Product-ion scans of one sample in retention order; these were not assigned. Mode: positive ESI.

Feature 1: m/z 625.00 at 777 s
strong (>30%): 100.0762 201.0473 279.0944 427.3578 443.3347
medium (5-30%): 124.0870 399.3097 413.3240 457.3508 487.3623

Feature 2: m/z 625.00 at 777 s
strong (>30%): 100.0763 201.0469 279.0946 427.3576
medium (5-30%): 124.0872 270.2806 413.3241 443.3341 457.3522 487.3612

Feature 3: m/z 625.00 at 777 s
strong (>30%): 100.0759 201.0465 279.0935 427.3568
medium (5-30%): 124.0875 270.2791 352.3566 413.3242 443.3337 487.3620

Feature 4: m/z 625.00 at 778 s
strong (>30%): 100.0758 201.0463 279.0938 427.3570 443.3338
medium (5-30%): 124.0871 270.2801 413.3243 457.3506 487.3600

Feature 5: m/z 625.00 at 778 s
strong (>30%): 100.0762 201.0470 279.0939 443.3355
medium (5-30%): 124.0877 280.0986 413.3243 427.3578 487.3615 578.4381

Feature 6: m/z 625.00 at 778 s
strong (>30%): 100.0762 201.0469 279.0939 443.3359 578.4395
medium (5-30%): 124.0871 413.3248 487.3603 495.3002 579.4431

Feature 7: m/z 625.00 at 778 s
strong (>30%): 100.0759 201.0471 279.0939 443.3369 578.4399
medium (5-30%): 124.0872 457.3515 473.3293 495.3015 579.4425

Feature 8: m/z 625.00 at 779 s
strong (>30%): 100.0762 201.0469 279.0938 578.4400 579.4420
medium (5-30%): 124.0869 361.1946 443.3334 495.3019 556.4578

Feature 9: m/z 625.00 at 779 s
strong (>30%): 100.0763 201.0471 279.0945 578.4397 579.4426
medium (5-30%): 124.0872 361.1939 443.3355 495.3017 556.4598

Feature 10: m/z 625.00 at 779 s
strong (>30%): 100.0764 201.0472 279.0945 578.4409 579.4434
medium (5-30%): 124.0876 413.3257 443.3354 487.3629 556.4586

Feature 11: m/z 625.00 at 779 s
strong (>30%): 100.0760 201.0468 279.0942 578.4402 579.4443
medium (5-30%): 124.0875 443.3340 457.3507 487.3622 556.4596

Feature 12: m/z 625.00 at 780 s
strong (>30%): 100.0761 201.0464 279.0940 578.4396 579.4433
medium (5-30%): 124.0875 413.3239 443.3346 487.3634 556.4589

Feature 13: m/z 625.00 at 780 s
strong (>30%): 100.0766 201.0469 279.0944 443.3354 578.4399 579.4441
medium (5-30%): 124.0873 280.0969 413.3228 487.3617

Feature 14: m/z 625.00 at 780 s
strong (>30%): 100.0760 201.0472 279.0948 443.3358 578.4409
medium (5-30%): 124.0874 457.3513 487.3629 579.4442 580.4526

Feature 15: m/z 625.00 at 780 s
strong (>30%): 100.0765 124.0877 201.0472 279.0945 443.3358
medium (5-30%): 413.3241 457.3517 487.3629 578.4392 580.4548

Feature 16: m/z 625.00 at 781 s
strong (>30%): 100.0760 201.0471 279.0940
medium (5-30%): 124.0870 399.3090 413.3243 443.3347 457.3505 487.3612 580.4548

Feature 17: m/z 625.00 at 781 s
strong (>30%): 100.0760 201.0467 279.0939 443.3340 580.4552
medium (5-30%): 124.0879 250.1782 399.3101 457.3524 487.3605

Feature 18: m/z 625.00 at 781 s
strong (>30%): 100.0762 201.0469 279.0940 580.4551
medium (5-30%): 124.0869 250.1778 280.0983 443.3348 457.3486 487.3616

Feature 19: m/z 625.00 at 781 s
strong (>30%): 100.0762 201.0468 279.0943 580.4559
medium (5-30%): 124.0874 250.1787 399.3106 443.3346 457.3501 487.3597

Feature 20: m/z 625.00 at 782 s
strong (>30%): 100.0763 201.0469 279.0945 443.3352 580.4558
medium (5-30%): 124.0875 250.1787 457.3507 487.3627 581.4600

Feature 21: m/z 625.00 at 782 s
strong (>30%): 100.0761 201.0472 279.0942 443.3352 580.4564
medium (5-30%): 124.0881 250.1793 399.3097 487.3619 581.4582

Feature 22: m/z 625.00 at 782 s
strong (>30%): 100.0762 201.0475 279.0944 580.4556
medium (5-30%): 124.0874 280.0981 413.3238 443.3361 457.3499 581.4595

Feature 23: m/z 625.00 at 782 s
strong (>30%): 100.0762 201.0472 279.0940 580.4563
medium (5-30%): 124.0874 280.0986 443.3353 457.3503 487.3628 581.4597

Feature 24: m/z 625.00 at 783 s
strong (>30%): 100.0764 201.0468 279.0941 580.4556
medium (5-30%): 124.0874 280.0984 443.3343 457.3504 487.3611 581.4589

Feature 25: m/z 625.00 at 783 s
strong (>30%): 100.0760 124.0882 201.0472 279.0941 580.4558
medium (5-30%): 399.3100 443.3352 457.3496 487.3634 581.4585

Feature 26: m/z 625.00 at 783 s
strong (>30%): 100.0764 201.0469 279.0941 580.4558
medium (5-30%): 124.0873 280.0963 443.3345 457.3503 487.3601 581.4577

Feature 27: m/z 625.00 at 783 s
strong (>30%): 100.0761 201.0466 279.0943 580.4556
medium (5-30%): 124.0872 280.0979 399.3086 443.3338 457.3512 487.3615

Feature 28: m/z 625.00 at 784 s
strong (>30%): 100.0764 201.0467 279.0941 443.3358
medium (5-30%): 124.0873 280.0991 457.3525 487.3604 580.4562 601.4641

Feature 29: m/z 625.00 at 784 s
strong (>30%): 100.0762 201.0468 279.0943 443.3311
medium (5-30%): 124.0876 280.0979 457.3511 487.3609 580.4558 601.4662

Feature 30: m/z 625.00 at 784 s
strong (>30%): 100.0762 201.0473 279.0940 443.3336 601.4662
medium (5-30%): 124.0881 280.0970 457.3517 487.3615 580.4572

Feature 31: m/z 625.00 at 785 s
strong (>30%): 100.0762 201.0469 279.0943
medium (5-30%): 124.0882 443.3319 457.3532 487.3627 543.1012 557.4387 601.4653

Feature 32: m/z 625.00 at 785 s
strong (>30%): 100.0762 124.0878 201.0467 279.0938 443.3330 557.4396 601.4674
medium (5-30%): 457.3539 513.4138 543.1002

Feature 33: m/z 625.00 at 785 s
strong (>30%): 100.0762 124.0875 201.0469 279.0942 443.3340 513.4133 543.1002 557.4399
medium (5-30%): 281.0526 457.3500

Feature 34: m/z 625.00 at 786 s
strong (>30%): 100.0764 201.0469 279.0944 443.3360 513.4142 543.1014 557.4399
medium (5-30%): 124.0873 281.0517 457.3513

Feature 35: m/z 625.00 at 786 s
strong (>30%): 100.0762 201.0470 279.0941 443.3340 469.3873 513.4140 543.1014 557.4400
medium (5-30%): 124.0877 457.3524

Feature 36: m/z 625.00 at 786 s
strong (>30%): 100.0758 201.0472 279.0938 469.3856 513.4131
medium (5-30%): 124.0874 280.0984 443.3342 457.3496 557.4385

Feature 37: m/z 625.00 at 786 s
strong (>30%): 100.0760 201.0468 279.0939 469.3873 513.4133
medium (5-30%): 124.0874 425.3608 443.3344 457.3517 487.3624

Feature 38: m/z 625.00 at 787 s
strong (>30%): 100.0763 201.0473 279.0941 425.3620 469.3868 513.4138
medium (5-30%): 124.0875 441.2996 443.3343 487.3608

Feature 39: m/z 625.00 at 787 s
strong (>30%): 100.0762 201.0474 279.0938 469.3875
medium (5-30%): 124.0874 425.3612 441.2990 443.3351 457.3498 513.4150

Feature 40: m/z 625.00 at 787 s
strong (>30%): 100.0765 201.0471 279.0940 425.3620 469.3870
medium (5-30%): 124.0878 429.3728 441.2995 443.3346 457.3520

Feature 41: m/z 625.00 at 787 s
strong (>30%): 100.0765 124.0877 201.0473 279.0942
medium (5-30%): 425.3617 429.3751 441.2980 443.3358 457.3516 469.3886

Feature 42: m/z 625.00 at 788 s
strong (>30%): 100.0763 201.0468 279.0941 441.2983
medium (5-30%): 124.0877 425.3613 429.3206 429.3730 443.3354 457.3511

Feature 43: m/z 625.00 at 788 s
strong (>30%): 100.0764 201.0468 279.0942 441.2995
medium (5-30%): 124.0876 280.0981 399.3090 429.3751 443.3335 457.3523

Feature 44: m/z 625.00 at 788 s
strong (>30%): 100.0758 201.0468 279.0941 441.2987
medium (5-30%): 124.0876 280.0973 399.3097 443.3351 457.3511 487.3609

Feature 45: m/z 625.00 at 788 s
strong (>30%): 100.0765 201.0467 279.0943 441.2982 443.3347
medium (5-30%): 124.0873 280.0981 399.3094 457.3497 487.3616

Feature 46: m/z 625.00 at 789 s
strong (>30%): 100.0763 201.0467 279.0940 441.2982 443.3341
medium (5-30%): 124.0879 280.0985 399.3092 457.3506 487.3607

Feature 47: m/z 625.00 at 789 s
strong (>30%): 100.0764 201.0469 279.0943 441.2984
medium (5-30%): 124.0872 280.0976 442.3027 443.3347 457.3503 487.3613

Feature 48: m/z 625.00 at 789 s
strong (>30%): 100.0763 124.0873 201.0473 279.0941 441.2983 443.3342
medium (5-30%): 399.3098 442.3004 457.3506 487.3624

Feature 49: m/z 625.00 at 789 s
strong (>30%): 100.0761 201.0467 279.0940 441.2978
medium (5-30%): 124.0874 280.0977 442.3015 443.3323 457.3514 487.3604

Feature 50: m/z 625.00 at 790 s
strong (>30%): 100.0760 201.0468 279.0941 441.2981
medium (5-30%): 124.0869 280.0977 442.3017 443.3345 457.3513 487.3605

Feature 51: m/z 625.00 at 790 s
strong (>30%): 100.0764 201.0471 279.0941 441.2979 443.3338
medium (5-30%): 124.0874 280.0970 442.3030 457.3513 487.3616

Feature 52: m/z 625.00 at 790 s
strong (>30%): 100.0763 201.0469 279.0942 441.2981 443.3339
medium (5-30%): 124.0879 399.3088 442.3014 457.3512 487.3615

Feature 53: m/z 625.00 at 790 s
strong (>30%): 100.0759 201.0468 279.0941 441.2985
medium (5-30%): 124.0869 280.0971 442.3020 443.3346 457.3506 487.3604

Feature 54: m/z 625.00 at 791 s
strong (>30%): 100.0761 201.0470 279.0942 441.2982 443.3344
medium (5-30%): 124.0873 399.3100 442.3017 457.3501 487.3608

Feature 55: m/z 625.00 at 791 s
strong (>30%): 100.0761 201.0470 279.0936 441.2980
medium (5-30%): 124.0875 149.0234 442.3015 443.3333 457.3505 487.3605

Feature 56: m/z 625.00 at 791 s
strong (>30%): 100.0759 201.0471 279.0941 441.2988
medium (5-30%): 124.0874 280.0981 442.3011 443.3338 457.3505 487.3627

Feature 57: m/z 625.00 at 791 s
strong (>30%): 100.0760 201.0470 279.0938 441.2984
medium (5-30%): 124.0877 280.0970 442.3015 443.3319 457.3506 487.3610

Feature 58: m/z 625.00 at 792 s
strong (>30%): 100.0762 201.0468 279.0941 441.2984
medium (5-30%): 124.0872 149.0242 442.3019 443.3326 457.3513 487.3609

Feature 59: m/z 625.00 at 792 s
strong (>30%): 100.0762 201.0469 279.0944 441.2986
medium (5-30%): 124.0878 149.0240 442.3016 443.3339 457.3528 487.3617

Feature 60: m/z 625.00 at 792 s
strong (>30%): 100.0762 201.0472 279.0944 441.2983
medium (5-30%): 124.0875 149.0244 442.3018 443.3340 457.3495 487.3606

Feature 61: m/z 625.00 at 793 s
strong (>30%): 100.0763 201.0469 279.0941 441.2980
medium (5-30%): 124.0873 149.0240 355.0710 371.1017 442.3012 443.3315

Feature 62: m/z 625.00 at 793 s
strong (>30%): 201.0468 279.0942 441.2987
medium (5-30%): 100.0764 149.0238 341.0189 355.0712 371.1017 429.0898 442.3019

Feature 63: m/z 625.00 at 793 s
strong (>30%): 201.0469 279.0938 355.0701 371.1016 441.2983
medium (5-30%): 100.0762 281.0515 341.0183 429.0883 442.3018

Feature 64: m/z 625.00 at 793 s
strong (>30%): 201.0469 279.0943 341.0182 355.0704 371.1015 429.0889 441.2979
medium (5-30%): 100.0762 442.3012 445.1208

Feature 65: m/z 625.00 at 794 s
strong (>30%): 201.0470 279.0940 281.0517 341.0185 355.0706 371.1016 429.0892 441.2978
medium (5-30%): 442.3012 445.1201

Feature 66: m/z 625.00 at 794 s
strong (>30%): 201.0470 279.0939 281.0518 341.0183 355.0703 371.1015 429.0894 441.2979 445.1211
medium (5-30%): 100.0761

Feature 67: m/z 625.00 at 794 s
strong (>30%): 201.0472 279.0940 281.0516 341.0189 355.0706 371.1017 429.0894 441.2978 445.1207
medium (5-30%): 100.0765

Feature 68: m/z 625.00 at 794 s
strong (>30%): 201.0468 279.0943 340.3581 341.0184 355.0702 371.1014 429.0888 441.2981 445.1204
medium (5-30%): 100.0763

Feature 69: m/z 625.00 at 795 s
strong (>30%): 201.0470 279.0943 340.3580 355.0705 371.1012 429.0888 441.2979
medium (5-30%): 100.0764 341.0182 442.3017

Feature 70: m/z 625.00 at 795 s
strong (>30%): 201.0470 279.0941 340.3579 441.2982
medium (5-30%): 100.0761 341.3613 355.0701 371.1018 429.0891 442.3017

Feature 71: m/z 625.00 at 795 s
strong (>30%): 340.3578 441.2977
medium (5-30%): 100.0765 149.0236 201.0471 279.0940 341.3615 355.0706 371.1014 442.3009

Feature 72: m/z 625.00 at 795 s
strong (>30%): 340.3580 441.2981
medium (5-30%): 100.0761 149.0238 201.0473 279.0942 284.2963 341.3611 442.3016 443.3306

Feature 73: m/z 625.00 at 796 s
strong (>30%): 340.3580 441.2982
medium (5-30%): 100.0762 149.0237 201.0467 279.0939 284.2959 341.3616 366.3731 442.3022

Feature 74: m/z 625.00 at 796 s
strong (>30%): 340.3580 441.2982
medium (5-30%): 100.0760 149.0239 201.0468 279.0939 284.2955 341.3617 366.3741 442.3018

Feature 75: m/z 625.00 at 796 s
strong (>30%): 340.3581 441.2985
medium (5-30%): 100.0761 149.0238 201.0472 279.0938 284.2954 341.3616 366.3737 442.3018

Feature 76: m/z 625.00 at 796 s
strong (>30%): 284.2953 340.3581 366.3734 441.2982
medium (5-30%): 100.0766 149.0237 201.0468 279.0940 341.3616 442.3020

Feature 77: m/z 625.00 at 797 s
strong (>30%): 284.2961 340.3582 366.3743 441.2986
medium (5-30%): 100.0761 149.0239 201.0472 279.0944 341.3618 442.3021

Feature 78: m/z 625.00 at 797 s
strong (>30%): 284.2956 366.3734 441.2977
medium (5-30%): 100.0760 149.0240 201.0469 279.0938 340.3579 367.3772 442.3017

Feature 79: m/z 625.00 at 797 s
strong (>30%): 441.2977
medium (5-30%): 100.0759 149.0236 201.0468 279.0937 284.2952 340.3578 366.3733 442.3010 443.3323

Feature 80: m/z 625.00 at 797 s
strong (>30%): 441.2981
medium (5-30%): 100.0762 149.0238 201.0469 279.0942 284.2949 366.3739 442.3010 443.3325 494.2534

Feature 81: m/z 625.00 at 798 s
strong (>30%): 279.0941 441.2982
medium (5-30%): 100.0764 124.0876 149.0234 201.0469 366.3732 442.3015 443.3325 494.2526

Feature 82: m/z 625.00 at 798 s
strong (>30%): 279.0939 441.2979
medium (5-30%): 100.0760 124.0873 149.0235 201.0468 442.3013 443.3325 487.3617 494.2530

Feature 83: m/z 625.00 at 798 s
strong (>30%): 149.0235 201.0465 279.0939 441.2978
medium (5-30%): 100.0760 124.0867 442.3015 443.3337 457.3498 494.2532

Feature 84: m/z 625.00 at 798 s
strong (>30%): 149.0236 201.0465 279.0937 441.2976
medium (5-30%): 100.0764 124.0876 280.0974 442.3007 443.3323 494.2522

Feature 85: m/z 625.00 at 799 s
strong (>30%): 100.0763 149.0240 201.0469 279.0941 441.2981
medium (5-30%): 124.0873 399.3087 442.3016 443.3345 494.2542

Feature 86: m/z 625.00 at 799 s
strong (>30%): 100.0762 149.0237 201.0466 279.0940 441.2979
medium (5-30%): 124.0866 442.3015 443.3347 487.3595 494.2521

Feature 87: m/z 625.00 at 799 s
strong (>30%): 100.0764 149.0241 201.0471 279.0945 441.2985
medium (5-30%): 124.0870 280.0980 442.3031 443.3339 494.2532

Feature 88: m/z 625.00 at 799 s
strong (>30%): 100.0760 149.0235 201.0468 279.0940 441.2975
medium (5-30%): 124.0878 442.3005 443.3340 494.2534 621.4335

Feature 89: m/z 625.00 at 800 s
strong (>30%): 100.0760 149.0239 201.0468 279.0936 441.2979
medium (5-30%): 124.0872 280.0972 442.3013 443.3351 494.2537

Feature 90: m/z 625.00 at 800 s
strong (>30%): 100.0761 149.0236 201.0468 279.0945 441.2977
medium (5-30%): 124.0870 442.3022 443.3330 494.2537 621.4341

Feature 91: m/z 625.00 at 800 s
strong (>30%): 100.0761 149.0236 201.0468 279.0941 441.2983
medium (5-30%): 124.0875 280.0972 442.3016 443.3329 621.4342

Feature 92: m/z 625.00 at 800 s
strong (>30%): 100.0759 149.0235 201.0464 279.0938 441.2980
medium (5-30%): 124.0875 280.0979 442.3007 443.3338 621.4345

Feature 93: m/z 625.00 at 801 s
strong (>30%): 100.0761 149.0238 201.0471 279.0940 441.2984
medium (5-30%): 124.0875 344.2966 442.3018 443.3312 621.4345

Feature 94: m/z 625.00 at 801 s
strong (>30%): 100.0760 149.0238 201.0466 279.0939 441.2982
medium (5-30%): 344.2957 442.3009 443.3325 493.3499 621.4343

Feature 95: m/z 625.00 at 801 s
strong (>30%): 100.0762 149.0237 201.0470 279.0937 441.2981
medium (5-30%): 327.2535 344.2959 442.3018 493.3505 621.4352

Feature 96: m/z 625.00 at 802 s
strong (>30%): 100.0761 149.0236 201.0472 279.0942 441.2983 493.3503
medium (5-30%): 327.2535 344.2958 442.3016 621.4341

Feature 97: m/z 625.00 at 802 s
strong (>30%): 100.0759 149.0238 201.0468 279.0938 327.2536 441.2980 493.3503 621.4341
medium (5-30%): 442.3014 615.5803

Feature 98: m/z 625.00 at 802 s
strong (>30%): 100.0761 149.0238 201.0468 279.0942 327.2536 441.2983 493.3508 621.4346
medium (5-30%): 442.3014 615.5809

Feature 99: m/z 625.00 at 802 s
strong (>30%): 100.0760 149.0240 201.0472 279.0939 327.2531 441.2984 493.3500 621.4348
medium (5-30%): 442.3007 615.5811

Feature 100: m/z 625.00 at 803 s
strong (>30%): 100.0765 149.0235 201.0471 279.0943 327.2533 441.2985 493.3512 615.5806 621.4343
medium (5-30%): 442.3022

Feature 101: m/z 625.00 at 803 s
strong (>30%): 100.0762 149.0232 201.0469 279.0942 327.2537 441.2980 493.3499 615.5812 621.4344
medium (5-30%): 442.3018

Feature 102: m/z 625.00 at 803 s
strong (>30%): 100.0760 149.0235 201.0468 279.0939 441.2974 615.5804 621.4340
medium (5-30%): 327.2552 443.3328 622.4379

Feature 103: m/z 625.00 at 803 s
strong (>30%): 100.0761 149.0232 201.0465 279.0940 441.2974 615.5800 621.4332
medium (5-30%): 442.3012 443.3335 622.4362

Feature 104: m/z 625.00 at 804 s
strong (>30%): 100.0763 149.0239 201.0466 279.0938 441.2981 615.5803 621.4338
medium (5-30%): 124.0874 443.3339 622.4369

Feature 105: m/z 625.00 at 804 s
strong (>30%): 100.0761 149.0239 201.0467 279.0938 441.2979 615.5801 621.4337
medium (5-30%): 124.0879 443.3329 622.4368

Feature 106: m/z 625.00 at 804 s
strong (>30%): 100.0762 149.0239 201.0470 279.0942 441.2982 615.5811 621.4348
medium (5-30%): 124.0882 443.3344 622.4377

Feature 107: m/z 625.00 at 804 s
strong (>30%): 100.0758 149.0234 201.0468 279.0938 441.2985 621.4336
medium (5-30%): 280.0986 443.3323 615.5799 622.4377

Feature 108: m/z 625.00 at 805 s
strong (>30%): 100.0763 149.0235 201.0469 279.0939 441.2982 621.4340 622.4362
medium (5-30%): 124.0872 443.3330 615.5800

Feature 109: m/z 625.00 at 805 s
strong (>30%): 100.0764 149.0237 201.0469 279.0941 441.2978 621.4343
medium (5-30%): 124.0873 443.3347 615.5807 622.4387

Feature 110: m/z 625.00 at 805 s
strong (>30%): 100.0760 149.0236 201.0472 279.0938 441.2982 621.4340 622.4373
medium (5-30%): 124.0881 443.3335 615.5800

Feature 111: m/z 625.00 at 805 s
strong (>30%): 100.0761 201.0468 279.0938 441.2981 621.4336 622.4376
medium (5-30%): 149.0241 280.0969 443.3338 615.5800

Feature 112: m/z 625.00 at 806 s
strong (>30%): 100.0761 201.0468 279.0938 441.2979 621.4335 622.4368
medium (5-30%): 124.0877 149.0238 443.3351 615.5806

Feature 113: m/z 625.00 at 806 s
strong (>30%): 100.0760 201.0466 279.0942 441.2977 621.4345 622.4371
medium (5-30%): 124.0871 149.0244 280.0967 443.3336

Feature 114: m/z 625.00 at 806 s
strong (>30%): 100.0764 201.0470 279.0942 621.4343 622.4370
medium (5-30%): 124.0876 149.0239 227.2013 441.2984 443.3344

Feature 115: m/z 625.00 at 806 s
strong (>30%): 100.0762 201.0466 279.0938 621.4336
medium (5-30%): 124.0873 149.0233 227.2014 441.2978 443.3343 622.4384

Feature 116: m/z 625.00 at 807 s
strong (>30%): 100.0764 201.0464 279.0941 441.2990 621.4344
medium (5-30%): 124.0875 149.0243 227.2014 443.3343 622.4381

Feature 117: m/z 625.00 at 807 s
strong (>30%): 100.0762 201.0469 279.0940 621.4346
medium (5-30%): 124.0871 149.0232 227.2006 441.2988 443.3348 622.4371

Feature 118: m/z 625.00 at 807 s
strong (>30%): 100.0762 201.0469 279.0938 621.4343
medium (5-30%): 124.0871 149.0242 227.2015 280.0983 441.2973 443.3343

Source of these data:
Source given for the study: cover crops
Study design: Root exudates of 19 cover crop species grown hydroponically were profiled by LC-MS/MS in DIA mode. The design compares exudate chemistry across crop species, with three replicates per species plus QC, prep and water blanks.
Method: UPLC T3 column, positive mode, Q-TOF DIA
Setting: hydroponic
Material: root exudate
Project: CoverCrop RootExudates LCMS/MS DIA
Tags: cover crops, root exudates
Repository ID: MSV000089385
